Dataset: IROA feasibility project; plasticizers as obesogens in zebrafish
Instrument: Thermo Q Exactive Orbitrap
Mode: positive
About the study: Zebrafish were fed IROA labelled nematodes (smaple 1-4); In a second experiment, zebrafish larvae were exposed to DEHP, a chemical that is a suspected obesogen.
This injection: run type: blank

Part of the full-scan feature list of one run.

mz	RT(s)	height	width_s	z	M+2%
144.982	4	7.9e6	1	-	-
113.046	4	2.5e6	1	-	-
127.073	4	2.2e6	1	-	-
127.062	4	9.7e5	1	-	-
126.077	4	7.8e5	1	-	-
140.057	4	4.9e5	1	-	-
113.082	4	4.0e5	1	-	-
137.057	4	3.7e5	1	-	-
139.072	4	3.6e5	1	-	-
136.062	4	3.6e5	1	-	-
125.082	4	2.9e5	1	-	-
100.050	4	2.8e5	1	-	-
128.093	4	2.6e5	1	-	-
103.061	4	2.6e5	1	-	-
85.051	4	2.1e5	1	-	-
87.066	4	2.1e5	1	-	-
119.523	4	1.9e5	1	-	-
165.529	4	1.5e5	1	-	-
120.513	4	1.5e5	1	-	-
116.045	4	1.5e5	1	-	-
138.041	4	1.5e5	1	-	-
434.230	4	1.2e7	1	1	5
146.980	4	3.2e6	1	-	-
74.096	4	3.1e6	1	-	-
200.996	4	1.3e6	1	-	-
163.990	4	9.8e5	1	-	-
247.166	4	7.0e5	1	-	-
88.076	4	7.0e5	1	-	-
155.974	4	5.9e5	1	-	-
103.955	4	5.5e5	1	-	-
285.893	4	3.7e5	1	-	-
121.051	4	2.6e5	1	-	-
246.861	4	2.5e5	1	-	-
338.341	4	2.1e5	1	-	-
121.966	4	2.1e5	1	-	-
101.071	4	1.6e6	1	-	-
124.087	4	8.4e5	1	-	-
242.283	4	3.9e5	1	-	-
166.097	4	3.9e5	1	-	-
125.071	4	1.6e5	1	-	-
143.081	4	1.6e5	1	-	-
110.020	4	2.2e8	1	-	-
89.507	4	6.7e7	1	-	-
110.521	4	2.2e7	1	1	5
109.522	4	2.1e7	1	-	-
109.023	4	1.4e7	1	-	-
77.999	4	6.8e6	1	-	-
89.008	4	6.1e6	1	-	-
88.509	4	4.2e6	1	-	-
90.008	4	3.6e6	1	-	-
180.990	4	3.4e6	1	-	-
172.956	4	2.0e6	1	1	30
138.995	4	1.4e6	1	-	-
104.107	4	8.8e5	1	-	-
224.011	4	8.7e5	1	-	-
117.028	4	7.8e5	1	-	-
131.533	4	7.6e5	1	-	-
94.045	4	5.5e5	1	-	-
117.139	4	5.2e5	1	-	-
205.017	4	4.2e5	1	-	-
122.964	4	4.0e5	1	-	-
131.929	4	3.4e5	1	-	-
137.987	4	3.4e5	1	-	-
185.982	4	3.3e5	1	-	-
213.982	4	3.1e5	1	-	-
318.885	4	2.9e5	1	-	-
113.518	4	2.9e5	1	-	-
96.961	4	2.4e5	1	-	-
91.006	4	2.3e5	1	-	-
147.477	4	1.7e5	1	-	-
302.917	4	1.7e5	1	-	-
100.112	4	1.5e5	1	-	-
108.015	4	1.5e5	1	-	-
98.512	4	2.0e8	1	-	-
182.984	4	6.0e7	1	1	9
141.958	4	3.9e7	1	1	3
111.020	4	3.3e7	1	-	-
98.014	4	2.2e7	1	-	-
113.963	4	1.6e7	1	1	3
90.526	4	1.5e7	1	-	-
99.512	4	1.4e7	1	-	-
97.515	4	1.3e7	1	-	-
112.018	4	1.3e7	1	-	-
99.013	4	1.3e7	1	1	3
102.034	4	1.3e7	1	-	-
154.990	4	7.7e6	1	1	2
181.988	4	6.2e6	1	-	-
100.510	4	5.6e6	1	-	-
81.521	4	5.0e6	1	-	-
140.961	4	4.7e6	1	-	-
125.986	4	4.6e6	1	1	-
90.507	4	4.3e6	1	-	-
159.969	4	3.8e6	1	-	-
167.012	4	3.4e6	1	-	-
287.887	4	3.3e6	1	-	-
139.963	4	2.5e6	1	-	-
113.017	4	2.0e6	1	-	-
186.980	4	2.0e6	1	1	11
112.967	4	1.8e6	1	-	-
148.474	4	1.7e6	1	-	-
91.505	4	1.7e6	1	-	-
111.518	4	1.4e6	1	-	-
91.027	4	1.0e6	1	-	-
136.966	4	9.3e5	1	-	-
77.500	4	8.5e5	1	-	-
139.988	4	7.9e5	1	-	-
286.891	4	7.8e5	1	-	-
101.508	4	7.7e5	1	-	-
100.011	4	7.4e5	1	-	-
131.974	4	6.8e5	1	-	-
105.520	4	5.8e5	1	-	-
108.518	4	5.4e5	1	-	-
147.976	4	5.2e5	1	-	-
77.001	4	5.1e5	1	-	-
153.993	4	4.8e5	1	-	-
78.999	4	4.8e5	1	-	-
152.994	4	4.7e5	1	-	-
127.961	4	4.6e5	1	-	-
157.479	4	4.6e5	1	-	-
168.987	4	4.4e5	1	-	-
100.932	4	4.3e5	1	-	-
145.954	4	4.3e5	1	-	-
158.972	4	4.2e5	1	-	-
234.956	4	4.1e5	1	-	-
82.537	4	4.0e5	12	-	-
300.920	4	3.9e5	1	-	-
305.898	4	3.7e5	1	-	-
72.937	4	3.7e5	1	-	-
145.971	4	3.7e5	1	-	-
193.929	4	3.7e5	1	-	-
259.893	4	3.6e5	1	-	-
78.501	4	3.3e5	1	-	-
226.012	4	3.3e5	1	-	-
119.025	4	3.1e5	1	-	-
163.490	4	3.1e5	1	-	-
114.964	4	3.0e5	1	-	-
102.509	4	2.9e5	1	-	-
157.973	4	2.8e5	1	-	-
92.503	4	2.6e5	1	-	-
201.990	4	2.6e5	1	-	-
132.531	4	2.6e5	1	-	-
171.959	4	2.5e5	1	-	-
107.517	4	2.4e5	1	-	-
91.009	4	2.2e5	1	-	-
130.533	4	2.2e5	1	-	-
72.081	4	2.2e5	1	-	-
138.495	4	2.1e5	1	1	-
142.991	4	2.1e5	1	-	-
138.980	4	2.0e5	1	-	-
96.515	4	1.9e5	1	-	-
196.017	4	1.8e5	1	-	-
162.998	4	8.2e5	10	-	-
130.522	4	3.2e5	1	-	-
147.970	4	2.2e5	1	-	-
149.988	4	1.8e5	1	-	-
119.013	5	3.8e5	2	-	-
195.993	5	1.9e5	4	-	-
158.961	5	2.1e6	13	-	-
171.992	5	2.0e6	3	1	3
130.966	5	1.9e6	3	1	-
199.987	5	5.0e5	6	-	-
90.055	5	4.7e5	34	-	-
167.998	5	1.7e5	2	-	-
148.977	6	6.4e5	23	-	-
94.005	10	2.7e5	16	-	-
176.972	10	4.0e5	29	-	-
115.075	11	1.5e5	22	-	-
74.060	11	4.0e5	23	1	-
186.956	11	1.8e5	36	-	-
119.081	16	1.8e5	24	-	-
97.029	17	1.8e5	48	-	-
143.039	33	7.2e5	3	1	-
176.013	33	4.5e5	3	1	-
106.992	33	2.5e5	3	-	-
97.008	33	2.2e5	3	-	-
120.024	34	2.5e6	3	1	1
158.002	34	2.3e6	3	1	1
130.008	34	2.1e6	3	1	1
148.019	34	1.1e6	3	1	-
102.013	34	3.3e5	3	1	-
125.002	34	2.6e5	3	-	-
128.019	35	4.5e5	6	-	-
122.019	35	1.1e6	3	1	-
150.014	35	6.8e5	3	1	-
145.035	35	6.1e5	3	1	-
132.004	35	3.7e5	3	1	-
151.035	35	2.3e5	10	1	14
110.009	35	1.8e5	4	-	-
149.952	35	1.6e5	3	-	-
79.018	35	2.3e6	12	-	-
143.996	35	1.6e6	341	1	1
162.007	35	1.9e5	66	-	-
127.989	36	1.8e5	3	-	-
140.068	38	7.1e5	29	1	-
152.947	38	1.5e5	3	-	-
90.977	39	8.2e5	2	-	-
82.026	39	7.0e5	3	1	-
226.951	39	2.7e5	2	-	-
156.042	39	7.9e5	3	1	8
118.086	44	1.2e6	848	-	-
88.076	74	1.5e5	126	-	-
82.537	75	1.6e5	13	-	-
129.052	87	1.8e5	3	1	-
116.053	122	4.6e5	5	-	-
89.034	141	1.8e5	358	-	-
88.023	208	2.3e6	363	-	-
116.966	276	1.7e5	247	-	-
139.982	292	1.0e6	344	-	-
120.981	303	1.8e5	216	-	-
84.960	307	7.7e5	256	-	-
159.969	314	1.4e6	346	-	-
102.970	314	5.2e5	225	-	-
83.022	323	4.1e5	308	-	-
98.984	337	3.3e5	499	-	-
84.960	349	2.7e5	148	-	-
83.022	353	2.0e5	3	-	-
83.022	357	1.7e5	6	-	-
90.055	365	5.3e5	56	-	-
162.998	373	6.3e5	129	-	-
102.128	376	3.6e5	10	-	-
131.081	376	2.5e5	56	-	-
122.547	387	3.1e5	1	-	-
185.626	388	2.0e5	5	2	-
157.083	388	1.5e5	7	1	-
194.118	398	8.7e5	13	1	-
98.512	401	1.7e6	253	-	-
157.083	409	1.8e5	3	1	-
135.101	409	1.5e5	2	1	-
178.123	420	2.2e5	10	-	-
89.507	422	1.5e5	17	-	-
239.148	425	1.5e5	3	1	-
114.091	425	3.4e5	4	1	-
89.507	427	1.4e5	8	-	-
145.035	433	3.5e5	186	-	-
99.513	433	3.2e5	226	-	-
82.537	439	5.3e5	315	-	-
300.201	440	2.0e5	2	1	-
122.547	440	1.0e6	1	-	-
171.992	442	5.2e5	268	-	-
150.127	442	1.3e6	4	1	-
89.507	443	1.5e5	13	-	-
192.138	443	2.8e5	4	1	-
89.506	444	1.5e5	1	-	-
89.507	452	1.5e5	12	-	-
344.226	452	2.7e5	2	1	-
74.060	452	1.5e5	5	1	-
194.174	455	1.7e5	10	1	-
171.099	455	1.3e6	10	1	-
149.117	456	8.1e5	10	1	-
89.506	457	1.6e5	2	-	-
74.060	458	1.5e5	3	-	-
89.507	459	1.6e5	4	-	-
388.252	463	2.2e5	2	1	-
89.507	468	1.6e5	8	-	-
130.159	471	5.9e5	3	1	-
158.096	471	3.1e5	4	1	-
432.280	472	1.6e5	2	1	-
114.073	476	1.8e5	81	-	-
89.507	476	1.6e5	10	-	-
216.138	478	4.9e5	2	1	-
155.118	482	1.9e5	2	1	-
100.029	483	1.5e5	302	-	-
199.987	484	3.3e5	267	-	-
89.507	486	1.7e5	3	-	-
89.507	488	1.7e5	1	-	-
149.023	489	1.5e5	17	-	-
90.526	490	1.4e7	344	-	-
91.027	490	8.8e5	337	-	-
81.521	491	2.2e6	73	-	-
89.507	492	1.7e5	4	-	-
82.022	494	1.5e5	5	-	-
89.507	495	1.6e5	7	-	-
81.521	499	2.2e6	5	-	-
81.521	501	2.2e6	7	-	-
88.076	502	2.0e5	164	-	-
209.114	503	1.9e5	4	1	-
273.167	506	1.6e5	5	1	-
89.507	508	1.7e5	2	-	-
82.022	509	1.6e5	12	-	-
81.521	510	2.3e6	3	-	-
70.013	511	8.1e5	189	-	-
81.521	512	2.3e6	5	-	-
79.018	514	6.0e5	13	-	-
157.085	515	1.9e5	4	1	-
148.052	515	1.5e5	4	-	-
89.507	516	1.8e5	10	-	-
82.022	519	1.7e5	9	-	-
149.045	520	2.9e5	6	-	-
190.071	520	2.0e5	5	-	-
167.055	520	2.3e5	6	-	-
81.521	520	2.4e6	3	-	-
82.022	520	1.5e5	2	-	-
89.507	521	1.7e5	3	-	-
82.022	521	1.5e5	3	-	-
167.083	523	1.2e6	2	1	-
189.065	523	1.7e5	2	-	-
363.237	523	1.9e5	3	1	-
89.507	524	1.6e5	2	-	-
81.521	525	2.4e6	6	-	-
82.022	526	1.5e5	3	-	-
89.507	526	1.7e5	4	-	-
100.033	526	4.3e5	628	-	-
163.132	527	7.1e6	4	1	1
185.115	527	6.5e6	4	1	1
107.070	527	8.1e5	4	1	-
180.159	527	7.7e5	4	1	-
79.018	527	6.1e5	99	-	-
208.190	527	4.1e5	4	1	-
89.060	527	2.4e5	4	1	-
130.562	527	2.2e5	3	-	-
142.070	528	2.0e5	4	-	-
81.521	529	2.3e6	3	-	-
81.521	530	2.4e6	3	-	-
89.507	532	1.6e5	2	-	-
82.022	533	1.7e5	8	-	-
81.521	533	2.5e6	2	-	-
89.507	534	1.7e5	4	-	-
81.521	536	2.4e6	3	-	-
239.088	536	3.5e5	3	1	-
217.107	536	1.5e5	3	1	-
253.177	537	1.8e5	2	1	-
81.521	537	2.4e6	1	-	-
89.507	537	1.7e5	2	-	-
309.226	538	1.6e5	4	1	-
82.022	538	1.5e5	2	-	-
89.506	539	1.7e5	1	-	-
81.521	540	2.6e6	3	-	-
92.522	540	3.7e5	326	-	-
70.013	540	7.6e5	14	-	-
82.022	540	1.6e5	2	-	-
91.024	542	1.8e5	283	-	-
153.054	542	1.5e5	10	-	-
207.158	542	2.7e5	2	1	-
89.507	542	1.8e5	4	-	-
229.141	542	1.4e5	2	-	-
70.013	545	7.6e5	23	-	-
82.022	545	1.7e5	6	-	-
89.507	545	1.7e5	2	-	-
81.521	545	2.5e6	4	-	-
89.507	547	1.7e5	1	-	-
81.521	547	2.4e6	1	-	-
89.507	548	1.7e5	2	-	-
89.507	550	1.7e5	2	-	-
81.521	551	2.6e6	6	-	-
110.020	551	1.5e6	345	-	-
177.127	551	1.8e5	3	1	-
89.507	553	1.8e5	2	-	-
82.022	554	1.7e5	7	-	-
171.101	554	5.3e5	2	1	-
155.059	554	4.4e5	2	2	-
189.112	554	3.6e5	3	1	-
125.096	554	1.5e5	2	1	-
143.551	554	1.5e5	2	-	-
82.022	555	1.8e5	1	-	-
82.022	556	1.8e5	5	-	-
89.507	556	1.6e5	3	-	-
89.507	558	1.7e5	3	-	-
81.521	558	2.7e6	5	-	-
89.507	560	1.8e5	3	-	-
183.077	561	2.4e5	3	1	-
82.022	561	1.6e5	3	-	-
208.039	562	1.5e5	308	-	-
191.127	562	3.8e6	3	1	1
213.109	562	3.3e6	3	1	1
208.153	562	7.7e5	3	1	1
131.106	562	5.6e5	7	1	-
236.185	562	3.7e5	3	1	-
101.060	562	1.3e6	3	-	-
73.065	562	2.0e5	4	1	-
81.520	562	2.4e6	2	-	-
89.507	563	1.7e5	2	-	-
82.022	563	1.6e5	1	-	-
82.022	564	1.7e5	2	-	-
81.521	565	2.6e6	3	-	-
251.162	565	1.9e5	2	1	-
99.531	566	6.6e6	635	1	3
111.039	566	3.9e6	4	1	2
83.060	566	2.4e6	1	1	-
111.541	566	3.4e5	2	-	-
167.012	566	1.7e6	353	-	-
89.507	566	1.6e5	2	-	-
89.506	567	1.7e5	3	-	-
82.022	568	1.9e5	4	-	-
102.532	569	2.1e5	265	-	-
82.022	570	1.7e5	3	-	-
81.521	570	2.6e6	6	-	-
89.507	571	1.7e5	2	-	-
70.013	573	7.4e5	13	-	-
111.020	573	7.4e5	439	-	-
81.521	574	2.6e6	4	-	-
218.211	576	9.2e5	2	1	1
82.022	577	1.7e5	4	-	-
89.507	577	1.7e5	5	-	-
89.507	579	1.6e5	1	-	-
89.507	580	1.7e5	4	-	-
82.022	581	1.8e5	5	-	-
81.521	581	2.7e6	9	-	-
139.018	582	1.5e5	250	1	-
233.174	583	1.9e5	4	1	-
89.507	586	1.7e5	5	-	-
